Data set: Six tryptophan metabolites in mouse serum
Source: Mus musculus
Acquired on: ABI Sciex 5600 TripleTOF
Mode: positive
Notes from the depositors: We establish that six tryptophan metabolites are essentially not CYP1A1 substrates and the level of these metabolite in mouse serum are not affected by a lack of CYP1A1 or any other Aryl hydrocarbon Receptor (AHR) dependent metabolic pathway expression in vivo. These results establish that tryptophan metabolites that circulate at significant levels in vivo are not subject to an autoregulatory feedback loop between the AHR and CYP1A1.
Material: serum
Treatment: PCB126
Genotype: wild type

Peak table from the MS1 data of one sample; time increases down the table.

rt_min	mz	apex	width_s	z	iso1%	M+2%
14.69	625.4556	2.0e4	14	1	50	-
14.69	280.6549	1.1e4	19	2	44	-
14.69	272.6679	5.5e3	10	2	45	-
14.69	624.2816	3.7e3	14	-	-	-
14.69	560.3129	3.4e3	21	-	-	-
14.69	536.3304	3.1e3	12	-	-	-
14.69	288.6423	3.1e3	14	-	-	-
14.69	538.3492	2.6e3	14	-	-	-
14.69	288.1407	2.2e3	21	-	-	-
14.73	522.3559	3.8e6	10	1	37	5
14.73	550.3168	2.8e4	17	2	69	-
14.73	541.3308	1.8e4	10	2	50	-
14.73	520.7007	1.7e4	10	-	-	-
14.73	811.4930	1.6e4	7	1	81	-
14.73	289.6421	1.4e4	12	2	38	-
14.73	533.3411	7.2e3	21	2	68	-
14.73	290.6405	6.5e3	12	2	41	-
14.73	794.5193	4.9e3	14	-	-	-
14.73	810.4983	3.5e3	12	-	-	-
14.73	571.3554	3.0e3	10	-	-	-
14.77	548.3721	2.2e4	7	1	28	-
14.77	480.3458	2.1e4	7	-	-	-
14.77	572.3711	1.8e4	12	1	47	-
14.81	482.3611	1.3e5	7	1	29	-
14.81	504.3433	2.7e4	10	1	25	5
14.81	440.3155	7.5e3	7	-	-	-
14.81	530.3245	3.2e3	7	-	-	-
14.85	781.5579	7.6e3	29	-	-	-
14.85	802.5380	5.2e3	29	-	-	-
14.89	590.3841	5.0e3	10	-	-	-
14.89	621.3960	2.3e3	7	1	64	-
14.93	510.3564	9.8e4	12	1	29	7
14.93	532.3377	2.3e4	12	-	-	-
14.97	716.4501	2.5e3	36	-	-	-
15.01	506.3250	5.8e3	7	-	-	-
15.05	548.3717	2.6e5	10	1	27	5
15.05	570.3543	4.7e4	10	-	-	-
15.05	302.6499	3.5e3	10	2	36	-
15.05	464.3149	2.8e3	10	1	37	-
15.09	468.3099	8.0e3	10	1	25	-
